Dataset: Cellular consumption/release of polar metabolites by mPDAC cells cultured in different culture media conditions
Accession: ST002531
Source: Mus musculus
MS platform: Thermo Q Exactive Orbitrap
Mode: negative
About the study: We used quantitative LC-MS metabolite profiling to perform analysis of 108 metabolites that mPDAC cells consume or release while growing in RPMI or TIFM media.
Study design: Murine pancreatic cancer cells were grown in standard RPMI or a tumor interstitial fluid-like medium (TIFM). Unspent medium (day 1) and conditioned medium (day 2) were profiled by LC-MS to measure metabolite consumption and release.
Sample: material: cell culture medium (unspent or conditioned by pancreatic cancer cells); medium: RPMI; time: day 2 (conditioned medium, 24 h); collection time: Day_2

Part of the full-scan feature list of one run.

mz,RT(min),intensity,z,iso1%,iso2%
580.103,11.66,6.9e4,-,-,-
173.106,11.66,4.8e4,-,-,-
455.120,11.66,4.0e4,-,-,-
412.029,11.66,3.1e4,-,-,-
294.908,11.66,2.3e4,-,-,-
360.013,11.66,2.1e4,-,-,-
260.912,11.66,2.0e4,-,-,-
241.003,11.68,1.2e5,-,-,-
433.138,11.68,7.6e4,-,-,-
245.127,11.68,6.1e4,-,-,-
368.915,11.68,4.3e4,-,-,-
96.985,11.68,4.0e4,-,-,-
159.510,11.68,3.5e4,-,-,-
255.094,11.68,3.2e4,-,-,-
134.867,11.68,1.9e4,-,-,-
316.889,11.70,2.6e4,-,-,-
166.027,11.70,2.2e4,-,-,-
564.839,11.70,1.9e4,-,-,-
76.971,11.72,1.4e5,-,-,-
356.901,11.72,5.6e4,-,-,-
174.940,11.72,2.6e4,-,-,-
486.860,11.74,7.8e4,1,34,-
240.007,11.74,3.8e4,-,-,-
662.407,11.74,2.1e4,-,-,-
152.988,11.76,1.9e5,-,-,-
390.872,11.76,1.2e5,1,24,-
175.948,11.76,1.2e5,-,-,-
350.912,11.76,1.2e5,-,-,-
176.945,11.76,8.3e4,-,-,-
294.882,11.76,5.0e4,-,-,-
314.968,11.76,4.9e4,-,-,-
335.104,11.76,3.4e4,-,-,-
553.096,11.76,3.1e4,-,-,-
357.142,11.76,2.8e4,-,-,-
157.125,11.76,2.4e4,-,-,-
271.936,11.78,6.4e4,-,-,-
372.861,11.78,4.0e4,-,-,-
582.849,11.78,3.0e4,-,-,-
444.904,11.78,2.8e4,-,-,-
189.053,11.78,2.3e4,-,-,-
338.890,11.78,2.2e4,-,-,-
380.872,11.78,2.0e4,-,-,-
349.914,11.80,1.8e5,-,-,-
235.915,11.80,7.4e4,-,-,-
115.005,11.80,5.9e4,-,-,-
272.934,11.80,3.9e4,-,-,-
327.073,11.80,2.5e4,-,-,-
339.203,11.80,2.0e4,-,-,-
504.871,11.82,1.4e5,1,22,24
195.073,11.82,5.4e4,-,-,-
176.953,11.82,4.3e4,-,-,-
186.986,11.82,2.5e4,-,-,-
142.052,11.82,2.2e4,-,-,-
313.893,11.84,9.1e4,1,14,-
96.961,11.84,8.3e4,-,-,-
314.890,11.84,5.0e4,-,-,-
184.063,11.84,2.8e4,-,-,-
94.972,11.84,2.5e4,-,-,-
265.975,11.86,1.0e5,-,-,-
238.912,11.86,2.7e4,-,-,-
108.030,11.86,2.7e4,-,-,-
262.965,11.86,2.4e4,-,-,-
350.360,11.86,2.1e4,-,-,-
340.981,11.86,2.1e4,-,-,-
183.976,11.86,2.1e4,-,-,-
167.999,11.88,4.4e4,-,-,-
236.912,11.88,4.4e4,-,-,-
606.228,11.88,2.8e4,-,-,-
468.849,11.88,2.5e4,-,-,-
416.868,11.88,2.4e4,-,-,-
178.052,11.90,2.3e5,-,-,-
76.971,11.90,1.7e5,-,-,-
184.987,11.90,1.3e5,-,-,-
298.096,11.90,8.5e4,-,-,-
329.142,11.90,8.1e4,-,-,-
396.074,11.90,7.5e4,-,-,-
236.990,11.90,5.9e4,-,-,-
474.052,11.90,5.3e4,-,-,-
314.123,11.90,2.5e4,-,-,-
264.910,11.90,2.5e4,-,-,-
137.988,11.90,2.3e4,-,-,-
174.940,11.90,2.2e4,-,-,-
456.086,11.90,2.1e4,-,-,-
436.041,11.90,2.1e4,-,-,-
132.031,11.92,2.2e5,-,-,-
254.923,11.92,1.6e5,-,-,-
180.054,11.92,1.3e5,-,-,-
332.901,11.92,1.1e5,-,-,-
136.042,11.92,5.3e4,-,-,-
361.964,11.92,4.7e4,-,-,-
234.961,11.92,4.2e4,-,-,-
343.953,11.92,4.1e4,-,-,-
260.894,11.92,3.5e4,-,-,-
340.943,11.92,2.2e4,-,-,-
429.889,11.92,1.9e4,-,-,-
425.084,11.94,2.0e5,1,13,9
158.945,11.94,6.7e4,-,-,-
224.918,11.94,5.5e4,-,-,-
312.939,11.94,2.1e4,-,-,-
662.394,11.94,1.9e4,-,-,-
265.044,11.96,4.5e4,-,-,-
196.931,11.96,2.8e4,-,-,-
199.956,11.96,2.4e4,-,-,-
163.989,11.96,2.1e4,-,-,-
378.883,11.96,2.0e4,-,-,-
156.983,11.98,1.1e5,-,-,-
152.004,11.98,2.7e4,-,-,-
291.972,11.98,2.2e4,-,-,-
78.960,12.00,1.3e5,-,-,-
137.942,12.00,6.8e4,-,-,-
94.984,12.00,6.7e4,-,-,-
325.187,12.00,4.3e4,-,-,-
116.036,12.00,3.8e4,-,-,-
154.063,12.00,2.6e4,-,-,-
229.954,12.00,2.5e4,-,-,-
369.950,12.00,2.3e4,-,-,-
339.036,12.00,2.1e4,-,-,-
439.011,12.00,2.0e4,-,-,-
76.971,12.02,1.7e5,-,-,-
80.917,12.02,5.6e4,-,-,-
485.137,12.02,3.4e4,-,-,-
434.879,12.02,2.8e4,-,-,-
265.150,12.02,2.8e4,-,-,-
274.882,12.02,2.5e4,-,-,-
114.020,12.02,2.1e4,-,-,-
236.931,12.04,2.9e4,-,-,-
386.147,12.04,2.8e4,-,-,-
297.155,12.04,1.9e4,-,-,-
127.949,12.04,1.9e4,-,-,-
219.564,12.06,8.3e4,2,25,-
277.966,12.06,3.9e4,-,-,-
499.153,12.06,3.1e4,-,-,-
538.113,12.06,2.9e4,-,-,-
310.011,12.06,2.6e4,-,-,-
368.062,12.06,2.5e4,-,-,-
255.884,12.06,2.4e4,-,-,-
213.987,12.08,6.3e4,-,-,-
94.993,12.08,4.9e4,-,-,-
638.044,12.08,2.9e4,-,-,-
367.031,12.08,2.1e4,-,-,-
221.033,12.10,1.3e5,-,-,-
276.105,12.10,9.8e4,-,-,-
242.105,12.10,2.3e4,-,-,-
170.992,12.10,2.0e4,-,-,-
523.373,12.10,2.0e4,-,-,-
400.865,12.10,2.0e4,-,-,-
124.002,12.10,1.9e4,-,-,-
252.886,12.12,1.7e5,-,-,-
350.097,12.12,5.4e4,-,-,-
614.104,12.12,3.0e4,-,-,-
412.095,12.12,2.7e4,-,-,-
118.999,12.12,2.6e4,-,-,-
692.083,12.12,2.1e4,-,-,-
157.052,12.14,2.3e4,-,-,-
302.003,12.14,2.3e4,-,-,-
209.032,12.14,1.9e4,-,-,-
442.142,12.16,4.7e4,-,-,-
122.010,12.16,3.1e4,-,-,-
172.972,12.16,2.8e4,-,-,-
149.010,12.18,5.0e4,-,-,-
115.005,12.18,4.7e4,-,-,-
167.015,12.18,3.5e4,-,-,-
214.941,12.18,2.3e4,-,-,-
253.886,12.18,2.2e4,-,-,-
190.037,12.18,2.2e4,-,-,-
411.093,12.21,1.2e5,-,-,-
311.171,12.21,4.8e4,-,-,-
196.905,12.21,2.6e4,-,-,-
135.031,12.21,2.4e4,-,-,-
140.073,12.21,2.3e4,-,-,-
118.042,12.21,1.9e4,-,-,-
135.946,12.23,1.5e5,-,-,-
231.943,12.23,5.9e4,-,-,-
332.862,12.23,4.4e4,-,-,-
76.971,12.25,2.1e5,-,-,-
254.884,12.25,1.9e5,-,-,-
335.905,12.25,3.7e4,-,-,-
638.054,12.25,3.0e4,-,-,-
362.061,12.25,2.7e4,-,-,-
227.131,12.25,2.2e4,-,-,-
94.978,12.27,6.4e4,-,-,-
350.863,12.27,3.2e4,-,-,-
415.879,12.27,2.3e4,-,-,-
298.120,12.29,8.9e4,-,-,-
220.938,12.29,2.7e4,-,-,-
337.901,12.29,2.4e4,-,-,-
105.003,12.29,2.2e4,-,-,-
288.911,12.31,3.9e4,-,-,-
211.933,12.31,2.6e4,-,-,-
210.933,12.33,1.7e5,-,-,-
212.061,12.33,1.6e5,-,-,-
286.914,12.33,8.5e4,-,-,-
209.936,12.33,4.5e4,-,-,-
201.975,12.33,3.4e4,-,-,-
553.818,12.33,2.0e4,-,-,-
133.993,12.33,2.0e4,-,-,-
335.026,12.33,1.9e4,-,-,-
424.018,12.35,3.0e4,-,-,-
396.869,12.35,2.2e4,-,-,-
275.938,12.35,2.0e4,-,-,-
189.078,12.35,1.9e4,-,-,-
169.987,12.37,7.5e4,-,-,-
307.154,12.37,7.3e4,-,-,-
174.963,12.37,5.0e4,-,-,-
320.898,12.37,2.4e4,-,-,-
247.964,12.37,2.0e4,-,-,-
510.866,12.37,1.9e4,-,-,-
166.976,12.39,2.0e5,-,-,-
240.075,12.39,1.1e5,-,-,-
147.041,12.39,7.7e4,-,-,-
78.960,12.39,7.3e4,-,-,-
244.954,12.39,5.3e4,-,-,-
78.919,12.39,4.9e4,-,-,-
255.094,12.39,4.2e4,-,-,-
159.513,12.39,3.7e4,-,-,-
200.970,12.39,3.2e4,-,-,-
322.932,12.39,2.3e4,-,-,-
168.983,12.39,2.3e4,-,-,-
136.008,12.39,2.1e4,-,-,-
243.049,12.41,7.6e4,-,-,-
203.058,12.41,2.9e4,-,-,-
562.862,12.41,2.9e4,-,-,-
179.036,12.41,2.5e4,-,-,-
340.943,12.41,2.2e4,-,-,-
237.952,12.41,2.0e4,-,-,-
312.902,12.43,4.4e4,-,-,-
275.091,12.43,2.3e4,-,-,-
256.238,12.43,2.2e4,-,-,-
340.996,12.43,1.9e4,-,-,-
631.219,12.45,2.2e5,-,-,-
285.124,12.45,1.3e5,-,-,-
353.152,12.45,1.1e5,-,-,-
313.933,12.45,5.5e4,-,-,-
330.864,12.45,4.2e4,-,-,-
653.200,12.45,3.4e4,-,-,-
299.112,12.45,3.0e4,-,-,-
156.945,12.45,2.8e4,-,-,-
630.214,12.45,2.8e4,-,-,-
288.012,12.45,2.0e4,-,-,-
523.383,12.45,1.9e4,-,-,-
74.025,12.45,1.9e4,-,-,-
315.105,12.47,1.3e5,-,-,-
311.904,12.47,8.0e4,-,-,-
192.913,12.47,3.2e4,-,-,-
423.989,12.47,2.9e4,-,-,-
236.955,12.47,2.8e4,-,-,-
371.871,12.47,2.6e4,-,-,-
184.038,12.47,2.3e4,-,-,-
206.952,12.47,2.1e4,-,-,-
115.922,12.47,2.0e4,-,-,-
91.023,12.47,1.9e4,-,-,-
115.004,12.49,4.8e4,-,-,-
127.012,12.49,3.1e4,-,-,-
633.214,12.49,3.0e4,-,-,-
293.893,12.49,2.7e4,-,-,-
253.078,12.49,2.5e4,-,-,-
171.068,12.49,2.2e4,-,-,-
307.119,12.49,2.1e4,-,-,-
675.183,12.49,1.9e4,-,-,-
227.080,12.51,2.1e5,-,-,-
264.962,12.51,8.8e4,-,-,-
340.933,12.51,7.5e4,-,-,-
158.011,12.51,5.7e4,-,-,-
159.510,12.51,3.8e4,-,-,-
287.956,12.51,3.0e4,-,-,-
143.072,12.51,1.9e4,-,-,-
235.955,12.53,2.0e5,-,-,-
272.885,12.53,1.2e5,-,-,-
288.952,12.53,1.0e5,-,-,-
366.930,12.53,4.8e4,-,-,-
342.940,12.53,2.6e4,-,-,-
212.981,12.53,2.5e4,-,-,-
489.070,12.53,2.2e4,-,-,-
467.145,12.53,2.1e4,-,-,-
523.376,12.53,2.1e4,-,-,-
262.955,12.55,2.2e5,-,-,-
270.105,12.55,1.8e5,-,-,-
90.995,12.55,1.1e5,-,-,-
292.894,12.55,1.0e5,-,-,-
370.872,12.55,8.2e4,-,-,-
210.974,12.55,6.0e4,-,-,-
474.846,12.55,3.8e4,-,-,-
194.942,12.55,2.8e4,-,-,-
263.955,12.55,2.5e4,-,-,-
638.020,12.55,2.5e4,-,-,-
444.907,12.55,2.4e4,-,-,-
368.937,12.55,2.0e4,-,-,-
264.952,12.55,1.9e4,-,-,-
76.971,12.57,2.2e5,-,-,-
233.926,12.57,9.1e4,-,-,-
94.984,12.57,5.9e4,-,-,-
188.094,12.57,4.7e4,-,-,-
290.959,12.57,4.6e4,-,-,-
261.075,12.57,2.2e4,-,-,-
352.112,12.59,1.9e5,-,-,-
247.059,12.59,8.8e4,-,-,-
234.923,12.59,6.5e4,-,-,-
414.879,12.59,6.4e4,-,-,-
155.948,12.59,4.2e4,-,-,-
189.042,12.59,3.5e4,-,-,-
116.036,12.59,2.1e4,-,-,-
336.901,12.61,9.9e4,-,-,-
255.086,12.61,9.7e4,-,-,-
195.907,12.61,7.8e4,-,-,-
484.884,12.61,6.4e4,-,-,-
456.087,12.61,3.1e4,-,-,-
406.906,12.63,1.1e5,1,20,-
275.938,12.63,2.5e4,-,-,-
257.927,12.63,2.1e4,-,-,-
216.983,12.67,2.0e5,-,-,-
273.885,12.67,3.1e4,-,-,-
534.064,12.67,2.8e4,-,-,-
139.977,12.67,2.1e4,-,-,-
157.125,12.67,2.0e4,-,-,-
98.957,12.69,2.2e5,-,-,-
426.883,12.69,1.1e5,-,-,-
330.895,12.71,1.5e5,-,-,-
254.913,12.71,8.5e4,-,-,-
253.916,12.71,8.3e4,-,-,-
176.935,12.71,7.1e4,-,-,-
374.902,12.71,4.3e4,-,-,-
90.019,12.71,4.1e4,-,-,-
97.960,12.71,3.6e4,-,-,-
452.880,12.71,3.4e4,-,-,-
168.983,12.71,2.3e4,-,-,-
238.903,12.71,2.2e4,-,-,-
408.872,12.71,1.9e4,-,-,-
216.911,12.73,2.1e5,-,-,-
196.925,12.73,2.0e5,-,-,-
138.972,12.73,1.7e5,-,-,-
158.936,12.73,6.2e4,-,-,-
272.916,12.73,6.1e4,-,-,-
175.938,12.73,5.2e4,-,-,-
216.921,12.73,4.6e4,-,-,-
192.949,12.73,3.9e4,-,-,-
424.015,12.73,3.8e4,-,-,-
89.043,12.73,3.6e4,-,-,-
331.894,12.73,3.1e4,-,-,-
124.002,12.73,2.5e4,-,-,-
159.571,12.73,2.2e4,-,-,-
300.020,12.75,1.6e5,-,-,-
288.989,12.75,1.6e5,-,-,-
118.943,12.75,1.2e5,-,-,-
191.009,12.75,1.0e5,-,-,-
295.010,12.75,8.3e4,-,-,-
115.004,12.75,4.9e4,-,-,-
218.946,12.75,4.7e4,-,-,-
104.004,12.75,4.4e4,-,-,-
159.512,12.75,4.0e4,-,-,-
449.955,12.75,3.9e4,-,-,-
336.861,12.75,3.2e4,-,-,-
224.908,12.75,3.0e4,-,-,-
238.893,12.75,2.6e4,-,-,-
245.159,12.75,2.6e4,-,-,-
350.364,12.75,2.5e4,-,-,-
340.946,12.75,2.2e4,-,-,-
123.990,12.75,2.2e4,-,-,-
296.924,12.75,2.0e4,-,-,-
464.151,12.75,2.0e4,-,-,-
356.891,12.75,1.9e4,-,-,-
191.030,12.77,1.9e5,-,-,-
377.998,12.77,1.6e5,-,-,-
450.952,12.77,1.5e5,1,18,-
134.037,12.77,1.5e5,-,-,-
456.972,12.77,7.5e4,-,-,-
90.019,12.77,7.4e4,-,-,-
190.995,12.77,7.4e4,-,-,-
302.015,12.77,5.2e4,-,-,-
197.030,12.77,5.0e4,-,-,-
260.875,12.77,4.8e4,-,-,-
662.392,12.77,3.3e4,-,-,-
178.027,12.77,2.9e4,-,-,-
300.012,12.77,2.5e4,-,-,-
213.003,12.77,2.5e4,-,-,-
192.244,12.77,2.4e4,-,-,-
336.871,12.77,2.4e4,-,-,-
109.795,12.77,2.4e4,-,-,-
144.137,12.77,2.4e4,-,-,-
97.989,12.77,2.4e4,-,-,-
149.317,12.77,2.2e4,-,-,-
256.743,12.77,2.2e4,-,-,-
184.704,12.77,2.1e4,-,-,-
74.218,12.77,2.0e4,-,-,-
136.086,12.77,2.0e4,-,-,-
107.594,12.77,2.0e4,-,-,-
384.525,12.77,2.0e4,-,-,-
146.692,12.77,1.9e4,-,-,-
108.137,12.77,1.9e4,-,-,-
111.491,12.77,1.9e4,-,-,-
89.044,12.79,6.1e4,-,-,-
553.775,12.79,5.0e4,-,-,-
159.513,12.79,4.7e4,-,-,-
185.274,12.79,3.9e4,-,-,-
865.172,12.79,3.7e4,-,-,-
638.037,12.79,3.7e4,-,-,-
250.851,12.79,2.4e4,-,-,-
179.779,12.79,2.3e4,-,-,-
469.730,12.79,2.2e4,-,-,-
217.018,12.79,2.1e4,-,-,-
162.539,12.79,2.1e4,-,-,-
